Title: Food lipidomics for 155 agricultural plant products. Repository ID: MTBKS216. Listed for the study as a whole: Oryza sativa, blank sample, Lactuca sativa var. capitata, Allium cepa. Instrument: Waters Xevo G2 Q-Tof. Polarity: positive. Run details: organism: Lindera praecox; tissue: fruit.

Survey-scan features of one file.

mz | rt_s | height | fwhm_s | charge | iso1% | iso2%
171.151 | 389 | 5.0e2 | 13 | - | - | -
392.288 | 389 | 3.0e2 | 8 | - | - | -
167.033 | 389 | 2.9e2 | 17 | - | - | -
1466.023 | 389 | 2.8e2 | 4 | - | - | -
1467.916 | 390 | 4.9e2 | 5 | - | - | -
1007.792 | 390 | 4.2e2 | 3 | - | - | -
427.378 | 390 | 3.2e2 | 5 | - | - | -
1446.957 | 390 | 8.3e2 | 2 | - | - | -
895.712 | 390 | 4.4e2 | 6 | - | - | -
1082.821 | 390 | 3.2e2 | 3 | - | - | -
685.610 | 390 | 2.8e2 | 4 | - | - | -
706.630 | 390 | 1.3e3 | 5 | - | - | -
338.338 | 390 | 3.2e2 | 5 | - | - | -
830.716 | 390 | 2.9e2 | 4 | 1 | 53 | -
391.286 | 391 | 1.1e3 | 7 | - | - | -
697.476 | 391 | 9.0e2 | 15 | - | - | -
1468.934 | 391 | 6.4e2 | 4 | - | - | -
183.147 | 391 | 5.8e2 | 2 | - | - | -
719.459 | 391 | 5.2e2 | 8 | 1 | 58 | -
151.125 | 391 | 3.2e2 | 3 | - | - | -
696.450 | 391 | 2.9e2 | 5 | - | - | -
1445.953 | 391 | 8.0e2 | 8 | - | - | -
783.549 | 391 | 6.4e2 | 3 | - | - | -
874.577 | 391 | 5.8e2 | 7 | - | - | -
872.749 | 391 | 5.1e2 | 2 | - | - | -
1447.949 | 391 | 4.9e2 | 6 | - | - | -
674.487 | 391 | 3.2e2 | 3 | - | - | -
715.499 | 392 | 1.2e3 | 6 | - | - | -
576.505 | 392 | 4.7e2 | 2 | - | - | -
759.546 | 392 | 3.4e2 | 2 | 1 | 55 | -
707.638 | 392 | 5.7e2 | 3 | - | - | -
1122.887 | 392 | 3.9e2 | 2 | - | - | -
775.263 | 392 | 3.5e2 | 4 | - | - | -
857.686 | 392 | 1.0e3 | 6 | - | - | -
695.457 | 392 | 8.9e2 | 6 | - | - | -
149.024 | 392 | 7.7e2 | 4 | - | - | -
149.931 | 392 | 7.7e2 | 12 | - | - | -
774.273 | 392 | 6.9e2 | 3 | - | - | -
780.613 | 392 | 5.0e2 | 5 | - | - | -
707.649 | 392 | 4.6e2 | 5 | - | - | -
1049.760 | 392 | 4.4e2 | 2 | - | - | -
392.285 | 392 | 3.6e2 | 2 | - | - | -
671.464 | 392 | 3.2e2 | 3 | - | - | -
772.266 | 393 | 7.4e2 | 4 | - | - | -
1465.963 | 393 | 4.2e2 | 8 | - | - | -
199.170 | 393 | 4.1e2 | 4 | - | - | -
718.528 | 393 | 7.9e2 | 11 | - | - | -
896.717 | 393 | 4.5e2 | 2 | - | - | -
699.563 | 393 | 4.5e2 | 2 | - | - | -
784.638 | 393 | 4.2e2 | 3 | - | - | -
894.707 | 393 | 4.1e2 | 2 | - | - | -
719.474 | 393 | 3.5e2 | 2 | - | - | -
720.645 | 393 | 2.9e2 | 4 | - | - | -
722.666 | 393 | 5.7e2 | 6 | 1 | 42 | -
718.545 | 393 | 5.1e2 | 3 | - | - | -
696.460 | 393 | 4.6e2 | 9 | - | - | -
854.627 | 393 | 3.0e2 | 3 | - | - | -
716.518 | 394 | 1.3e3 | 12 | - | - | -
908.737 | 394 | 8.9e2 | 4 | - | - | -
1045.811 | 394 | 5.6e2 | 4 | - | - | -
782.553 | 394 | 5.4e2 | 2 | - | - | -
721.645 | 394 | 4.1e2 | 4 | - | - | -
337.276 | 394 | 4.0e2 | 1 | - | - | -
895.693 | 394 | 3.8e2 | 2 | - | - | -
696.612 | 394 | 3.5e2 | 3 | - | - | -
772.287 | 394 | 6.4e2 | 1 | - | - | -
653.664 | 394 | 6.2e2 | 3 | - | - | -
872.716 | 394 | 3.3e2 | 2 | - | - | -
1035.801 | 394 | 3.0e2 | 2 | - | - | -
599.504 | 394 | 6.9e2 | 2 | - | - | -
857.671 | 394 | 6.9e2 | 2 | - | - | -
171.148 | 394 | 6.0e2 | 6 | - | - | -
129.101 | 394 | 5.7e2 | 3 | - | - | -
780.632 | 394 | 5.2e2 | 2 | - | - | -
707.626 | 394 | 4.6e2 | 2 | - | - | -
1034.784 | 394 | 4.0e2 | 3 | - | - | -
708.642 | 394 | 3.6e2 | 7 | - | - | -
726.691 | 394 | 3.3e2 | 5 | - | - | -
203.174 | 395 | 6.5e2 | 2 | - | - | -
717.508 | 395 | 5.2e2 | 3 | - | - | -
915.554 | 395 | 5.0e2 | 1 | - | - | -
610.538 | 395 | 3.6e2 | 2 | - | - | -
737.696 | 395 | 6.8e2 | 1 | - | - | -
1446.948 | 395 | 5.3e2 | 2 | 1 | 79 | -
736.674 | 395 | 8.1e2 | 6 | - | - | -
909.736 | 395 | 6.7e2 | 3 | - | - | -
782.564 | 395 | 6.4e2 | 3 | 1 | 48 | -
167.032 | 395 | 3.7e2 | 2 | - | - | -
893.721 | 395 | 3.1e2 | 2 | - | - | -
853.600 | 395 | 3.1e2 | 3 | - | - | -
870.665 | 395 | 3.0e2 | 3 | - | - | -
760.589 | 395 | 2.9e2 | 2 | - | - | -
833.231 | 395 | 4.8e2 | 3 | - | - | -
575.509 | 396 | 1.2e3 | 5 | - | - | -
735.669 | 396 | 8.1e2 | 1 | - | - | -
759.567 | 396 | 4.8e2 | 4 | - | - | -
427.386 | 396 | 4.7e2 | 3 | - | - | -
713.496 | 396 | 3.8e2 | 2 | - | - | -
904.754 | 396 | 3.6e2 | 3 | - | - | -
726.678 | 396 | 3.4e2 | 2 | - | - | -
301.214 | 396 | 3.4e2 | 3 | - | - | -
183.151 | 396 | 3.8e2 | 5 | - | - | -
862.726 | 396 | 3.8e2 | 1 | - | - | -
896.707 | 396 | 3.1e2 | 1 | - | - | -
718.450 | 396 | 2.8e2 | 4 | - | - | -
1034.800 | 396 | 1.3e3 | 2 | - | - | -
169.134 | 396 | 1.0e3 | 4 | - | - | -
190.956 | 396 | 8.1e2 | 3 | - | - | -
696.466 | 396 | 5.4e2 | 3 | - | - | -
659.597 | 396 | 1.3e3 | 3 | - | - | -
695.446 | 396 | 1.0e3 | 3 | - | - | -
170.129 | 396 | 8.7e2 | 11 | - | - | -
427.372 | 396 | 3.8e2 | 1 | - | - | -
691.518 | 397 | 1.1e3 | 2 | - | - | -
1037.757 | 397 | 9.6e2 | 3 | - | - | -
720.630 | 397 | 5.7e2 | 3 | - | - | -
576.503 | 397 | 5.4e2 | 9 | - | - | -
149.028 | 397 | 3.9e2 | 4 | - | - | -
689.480 | 397 | 3.8e2 | 2 | - | - | -
674.475 | 397 | 3.6e2 | 2 | - | - | -
861.745 | 397 | 1.2e3 | 3 | - | - | -
1038.775 | 397 | 5.0e2 | 3 | - | - | -
764.677 | 397 | 3.2e2 | 2 | - | - | -
128.107 | 397 | 4.9e2 | 9 | - | - | -
1038.731 | 397 | 4.5e2 | 2 | - | - | -
722.654 | 397 | 4.4e2 | 2 | - | - | -
273.261 | 397 | 3.8e2 | 4 | - | - | -
599.482 | 397 | 7.3e2 | 3 | - | - | -
782.579 | 397 | 3.4e2 | 2 | - | - | -
573.495 | 398 | 3.9e2 | 6 | - | - | -
780.549 | 398 | 3.4e2 | 5 | - | - | -
1034.848 | 398 | 3.2e2 | 3 | - | - | -
397.380 | 398 | 7.1e2 | 4 | - | - | -
689.497 | 398 | 6.8e2 | 2 | - | - | -
862.757 | 398 | 4.0e2 | 3 | - | - | -
151.127 | 398 | 3.8e2 | 3 | - | - | -
1074.843 | 398 | 6.5e2 | 5 | - | - | -
660.598 | 398 | 6.1e2 | 2 | - | - | -
857.738 | 398 | 3.7e2 | 1 | - | - | -
929.792 | 398 | 3.2e2 | 1 | - | - | -
129.104 | 398 | 2.9e2 | 3 | - | - | -
930.783 | 398 | 2.8e2 | 3 | - | - | -
861.731 | 399 | 1.4e3 | 4 | 1 | 40 | -
953.775 | 399 | 4.1e2 | 2 | - | - | -
925.752 | 399 | 3.2e2 | 2 | - | - | -
575.501 | 399 | 1.2e3 | 3 | - | - | -
884.730 | 399 | 5.4e2 | 6 | 1 | 57 | -
718.537 | 399 | 3.8e2 | 3 | - | - | -
1061.817 | 399 | 3.4e2 | 1 | - | - | -
865.697 | 399 | 3.1e2 | 6 | - | - | -
572.534 | 399 | 8.0e2 | 2 | - | - | -
577.516 | 399 | 5.6e2 | 2 | - | - | -
1101.876 | 399 | 3.7e2 | 2 | - | - | -
114.092 | 399 | 3.2e2 | 24 | - | - | -
874.571 | 399 | 4.8e2 | 2 | - | - | -
885.758 | 399 | 4.6e2 | 3 | - | - | -
784.563 | 399 | 2.9e2 | 5 | - | - | -
190.957 | 400 | 6.5e2 | 6 | - | - | -
644.569 | 400 | 6.1e2 | 2 | - | - | -
1072.840 | 400 | 5.7e2 | 2 | - | - | -
397.376 | 400 | 5.6e2 | 2 | - | - | -
782.553 | 400 | 4.9e2 | 3 | - | - | -
930.596 | 400 | 3.7e2 | 2 | - | - | -
1086.844 | 400 | 3.4e2 | 3 | - | - | -
1446.970 | 400 | 3.0e2 | 2 | - | - | -
694.621 | 400 | 1.1e3 | 2 | - | - | -
719.458 | 400 | 7.7e2 | 2 | - | - | -
170.132 | 400 | 7.4e2 | 2 | - | - | -
698.484 | 400 | 6.0e2 | 3 | - | - | -
183.148 | 400 | 3.5e2 | 2 | - | - | -
1063.780 | 400 | 9.1e2 | 3 | - | - | -
952.781 | 400 | 5.3e2 | 3 | - | - | -
125.108 | 400 | 4.2e2 | 3 | - | - | -
1032.839 | 400 | 3.2e2 | 2 | - | - | -
601.517 | 400 | 3.0e2 | 2 | - | - | -
391.281 | 400 | 1.0e3 | 2 | 1 | 36 | -
888.762 | 400 | 9.3e2 | 5 | - | - | -
149.922 | 400 | 6.8e2 | 1 | - | - | -
1100.866 | 400 | 5.4e2 | 2 | - | - | -
1099.857 | 400 | 3.2e2 | 1 | - | - | -
1129.864 | 400 | 3.1e2 | 3 | - | - | -
886.545 | 400 | 3.0e2 | 1 | - | - | -
712.490 | 401 | 1.1e3 | 11 | - | - | -
673.466 | 401 | 6.7e2 | 4 | - | - | -
149.024 | 401 | 6.7e2 | 6 | - | - | -
756.552 | 401 | 6.2e2 | 4 | - | - | -
1439.953 | 401 | 4.4e2 | 3 | - | - | -
717.520 | 401 | 4.1e2 | 4 | - | - | -
1065.792 | 401 | 3.3e2 | 5 | - | - | -
671.466 | 401 | 3.0e2 | 6 | - | - | -
951.777 | 401 | 5.1e2 | 6 | - | - | -
1440.007 | 401 | 4.1e2 | 4 | - | - | -
874.579 | 401 | 3.7e2 | 2 | - | - | -
1060.836 | 401 | 1.3e3 | 5 | - | - | -
929.614 | 401 | 1.1e3 | 3 | - | - | -
1448.978 | 401 | 6.2e2 | 1 | - | - | -
885.539 | 401 | 4.5e2 | 2 | - | - | -
151.123 | 401 | 3.6e2 | 2 | - | - | -
953.801 | 401 | 3.5e2 | 3 | - | - | -
643.570 | 402 | 1.4e3 | 3 | - | - | -
